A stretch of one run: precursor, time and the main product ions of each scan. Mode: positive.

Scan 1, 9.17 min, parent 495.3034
m/z & I(rel) \\
158.965 & 0.07 \\
205.194 & 0.04 \\
211.095 & 0.04 \\
221.927 & 0.04 \\
450.718 & 0.04 \\
474.296 & 0.05 \\
490.756 & 0.03 \\
493.289 & 0.05 \\
493.353 & 0.05 \\
495.300 & 1.00 \\

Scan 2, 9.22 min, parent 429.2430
m/z & I(rel) \\
109.103 & 0.75 \\
121.102 & 0.41 \\
179.000 & 0.61 \\
186.014 & 0.42 \\
276.997 & 0.48 \\
279.159 & 0.62 \\
311.161 & 0.42 \\
335.113 & 0.70 \\
349.094 & 0.42 \\
391.276 & 1.00 \\

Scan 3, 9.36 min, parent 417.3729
m/z & I(rel) \\
113.058 & 0.45 \\
159.088 & 0.49 \\
203.103 & 0.68 \\
235.239 & 0.46 \\
243.044 & 0.49 \\
317.864 & 0.56 \\
371.238 & 0.55 \\
373.269 & 0.46 \\
415.273 & 0.48 \\
417.372 & 1.00 \\

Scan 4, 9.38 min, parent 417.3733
m/z & I(rel) \\
146.981 & 0.39 \\
149.098 & 0.38 \\
162.076 & 0.40 \\
299.198 & 0.37 \\
331.292 & 0.37 \\
363.175 & 0.37 \\
371.249 & 0.38 \\
389.275 & 0.41 \\
415.243 & 0.52 \\
417.370 & 1.00 \\

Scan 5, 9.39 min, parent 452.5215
m/z & I(rel) \\
113.064 & 0.06 \\
114.090 & 0.04 \\
197.120 & 0.04 \\
243.295 & 0.06 \\
256.297 & 0.06 \\
257.271 & 0.05 \\
278.187 & 0.05 \\
449.279 & 0.05 \\
450.512 & 0.06 \\
452.517 & 1.00 \\

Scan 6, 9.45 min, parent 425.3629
m/z & I(rel) \\
115.899 & 0.07 \\
117.963 & 0.07 \\
121.100 & 0.08 \\
151.144 & 0.06 \\
166.097 & 0.08 \\
182.085 & 0.06 \\
195.107 & 0.07 \\
360.370 & 0.07 \\
369.207 & 0.08 \\
425.359 & 1.00 \\

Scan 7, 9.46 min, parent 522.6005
m/z & I(rel) \\
137.096 & 0.12 \\
149.129 & 0.08 \\
321.162 & 0.08 \\
465.526 & 0.11 \\
489.465 & 0.10 \\
518.456 & 0.08 \\
519.299 & 0.09 \\
519.454 & 0.08 \\
520.430 & 0.13 \\
522.599 & 1.00 \\

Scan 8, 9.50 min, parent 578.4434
m/z & I(rel) \\
121.063 & 0.07 \\
172.974 & 0.07 \\
203.184 & 0.07 \\
220.108 & 0.07 \\
284.295 & 0.11 \\
286.322 & 0.07 \\
492.576 & 0.08 \\
575.459 & 0.13 \\
576.646 & 0.11 \\
578.439 & 1.00 \\

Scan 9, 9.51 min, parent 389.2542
m/z & I(rel) \\
121.105 & 0.25 \\
131.965 & 0.13 \\
169.054 & 0.13 \\
277.176 & 0.13 \\
283.150 & 0.15 \\
289.138 & 0.18 \\
333.189 & 0.13 \\
387.260 & 0.22 \\
387.338 & 0.13 \\
389.250 & 1.00 \\

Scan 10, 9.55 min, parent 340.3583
m/z & I(rel) \\
88.078 & 0.12 \\
116.109 & 0.08 \\
125.099 & 0.07 \\
139.110 & 0.08 \\
142.126 & 0.07 \\
163.145 & 0.08 \\
248.243 & 0.08 \\
260.078 & 0.10 \\
338.340 & 0.12 \\
340.356 & 1.00 \\

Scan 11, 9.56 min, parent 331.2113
m/z & I(rel) \\
138.098 & 0.12 \\
153.813 & 0.12 \\
188.077 & 0.11 \\
190.130 & 0.13 \\
211.110 & 0.15 \\
267.129 & 0.13 \\
310.277 & 0.12 \\
319.654 & 0.13 \\
329.197 & 0.18 \\
331.211 & 1.00 \\

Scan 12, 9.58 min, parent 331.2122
m/z & I(rel) \\
91.107 & 0.13 \\
134.010 & 0.18 \\
156.077 & 0.14 \\
219.034 & 0.17 \\
230.742 & 0.19 \\
247.148 & 0.18 \\
263.175 & 0.17 \\
275.111 & 0.17 \\
291.158 & 0.13 \\
331.208 & 1.00 \\

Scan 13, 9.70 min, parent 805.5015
m/z & I(rel) \\
270.971 & 0.11 \\
312.120 & 0.10 \\
415.174 & 0.15 \\
416.180 & 0.14 \\
452.533 & 0.11 \\
466.534 & 1.00 \\
467.539 & 0.49 \\
709.382 & 0.12 \\
801.634 & 0.10 \\
805.507 & 0.35 \\

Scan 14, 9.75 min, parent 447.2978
m/z & I(rel) \\
109.102 & 0.09 \\
114.093 & 0.08 \\
147.126 & 0.11 \\
179.103 & 0.10 \\
380.226 & 0.08 \\
444.344 & 0.08 \\
445.222 & 0.11 \\
445.270 & 0.14 \\
445.352 & 0.13 \\
447.294 & 1.00 \\

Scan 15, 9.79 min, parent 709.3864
m/z & I(rel) \\
117.097 & 0.17 \\
237.083 & 0.15 \\
271.093 & 0.18 \\
273.079 & 0.18 \\
368.875 & 0.17 \\
401.205 & 0.16 \\
466.532 & 1.00 \\
467.534 & 0.37 \\
706.461 & 0.34 \\
707.472 & 0.41 \\

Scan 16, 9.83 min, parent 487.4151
m/z & I(rel) \\
123.119 & 0.14 \\
247.122 & 0.14 \\
276.163 & 0.13 \\
359.248 & 0.24 \\
361.205 & 0.13 \\
375.757 & 0.14 \\
485.263 & 0.13 \\
485.390 & 0.32 \\
485.532 & 0.13 \\
487.410 & 1.00 \\

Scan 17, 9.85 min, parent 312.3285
m/z & I(rel) \\
109.106 & 0.21 \\
126.127 & 0.18 \\
128.039 & 0.20 \\
161.102 & 0.20 \\
183.085 & 0.17 \\
212.144 & 0.16 \\
269.283 & 0.17 \\
270.277 & 0.18 \\
294.310 & 0.22 \\
312.327 & 1.00 \\

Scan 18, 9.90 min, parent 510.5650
m/z & I(rel) \\
109.063 & 0.04 \\
181.050 & 0.07 \\
199.059 & 0.05 \\
254.281 & 0.04 \\
282.313 & 0.10 \\
492.551 & 0.11 \\
507.328 & 0.11 \\
508.342 & 0.06 \\
508.546 & 0.08 \\
510.561 & 1.00 \\

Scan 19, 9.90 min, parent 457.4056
m/z & I(rel) \\
109.102 & 0.50 \\
123.118 & 0.34 \\
125.130 & 0.29 \\
184.110 & 0.31 \\
235.132 & 0.31 \\
313.207 & 0.45 \\
323.044 & 0.31 \\
343.276 & 0.32 \\
455.262 & 0.53 \\
457.399 & 1.00 \\

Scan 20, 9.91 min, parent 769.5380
m/z & I(rel) \\
226.951 & 0.47 \\
345.220 & 0.25 \\
362.932 & 0.38 \\
389.204 & 0.29 \\
467.533 & 0.32 \\
480.512 & 0.29 \\
481.516 & 0.33 \\
700.470 & 0.43 \\
767.560 & 0.30 \\
769.532 & 1.00 \\

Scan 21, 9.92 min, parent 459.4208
m/z & I(rel) \\
158.962 & 0.27 \\
221.113 & 0.29 \\
263.116 & 0.27 \\
327.941 & 0.27 \\
345.225 & 0.34 \\
373.345 & 0.28 \\
415.278 & 0.29 \\
443.289 & 0.31 \\
443.353 & 0.31 \\
457.399 & 1.00 \\

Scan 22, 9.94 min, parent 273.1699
m/z & I(rel) \\
109.100 & 0.32 \\
135.007 & 0.31 \\
152.114 & 0.39 \\
174.107 & 0.31 \\
175.111 & 0.37 \\
176.144 & 0.38 \\
179.137 & 0.29 \\
183.032 & 0.32 \\
185.070 & 0.33 \\
273.170 & 1.00 \\

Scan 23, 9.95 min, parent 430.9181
m/z & I(rel) \\
123.044 & 0.33 \\
158.966 & 1.00 \\
164.020 & 0.39 \\
223.094 & 0.30 \\
226.951 & 0.62 \\
293.145 & 0.39 \\
329.190 & 0.38 \\
333.199 & 0.31 \\
429.292 & 0.37 \\
429.320 & 0.57 \\

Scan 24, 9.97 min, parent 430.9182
m/z & I(rel) \\
158.963 & 1.00 \\
166.020 & 0.27 \\
193.050 & 0.26 \\
205.078 & 0.27 \\
311.326 & 0.27 \\
375.325 & 0.26 \\
389.346 & 0.28 \\
415.327 & 0.31 \\
429.270 & 0.41 \\
429.314 & 0.30 \\

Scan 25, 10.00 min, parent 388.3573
m/z & I(rel) \\
123.079 & 0.87 \\
125.026 & 0.85 \\
127.111 & 0.85 \\
183.053 & 0.87 \\
207.135 & 0.83 \\
239.208 & 1.00 \\
341.196 & 0.83 \\
343.221 & 0.94 \\
371.321 & 0.89 \\
386.241 & 0.85 \\

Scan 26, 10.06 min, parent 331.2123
m/z & I(rel) \\
128.996 & 0.09 \\
135.109 & 0.09 \\
157.101 & 0.12 \\
177.116 & 0.10 \\
219.099 & 0.10 \\
232.181 & 0.11 \\
264.164 & 0.09 \\
291.118 & 0.10 \\
329.189 & 0.12 \\
331.209 & 1.00 \\

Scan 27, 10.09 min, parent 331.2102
m/z & I(rel) \\
95.086 & 0.11 \\
123.117 & 0.11 \\
127.082 & 0.11 \\
151.073 & 0.11 \\
173.108 & 0.12 \\
177.164 & 0.13 \\
313.184 & 0.12 \\
314.305 & 0.11 \\
329.193 & 0.11 \\
331.209 & 1.00 \\

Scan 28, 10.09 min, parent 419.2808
m/z & I(rel) \\
121.103 & 0.13 \\
123.042 & 0.15 \\
307.186 & 0.15 \\
361.168 & 0.14 \\
401.311 & 0.17 \\
417.255 & 0.25 \\
417.289 & 0.30 \\
417.342 & 0.24 \\
417.353 & 0.19 \\
419.275 & 1.00 \\

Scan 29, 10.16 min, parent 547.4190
m/z & I(rel) \\
107.968 & 0.29 \\
291.273 & 0.28 \\
321.201 & 0.35 \\
333.266 & 0.31 \\
397.683 & 0.29 \\
486.488 & 0.28 \\
487.394 & 1.00 \\
488.389 & 0.28 \\
545.362 & 0.61 \\
545.452 & 0.68 \\

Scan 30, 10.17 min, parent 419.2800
m/z & I(rel) \\
151.111 & 0.12 \\
193.083 & 0.16 \\
237.106 & 0.12 \\
293.139 & 0.17 \\
315.180 & 0.12 \\
331.300 & 0.16 \\
360.195 & 0.16 \\
417.201 & 0.14 \\
417.295 & 0.33 \\
419.274 & 1.00 \\

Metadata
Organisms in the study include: Acropora, Porites
Acquired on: maXis
Study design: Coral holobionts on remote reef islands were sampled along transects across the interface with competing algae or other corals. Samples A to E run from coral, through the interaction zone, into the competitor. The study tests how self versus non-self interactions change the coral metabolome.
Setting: Malden island
Material: coral or algae tissue disc
Method: maXis qTOF positive mode
Extract: 70% methanol
Transect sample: D
Project: Southern Line Islands Coral Interactions metabolome
MassIVE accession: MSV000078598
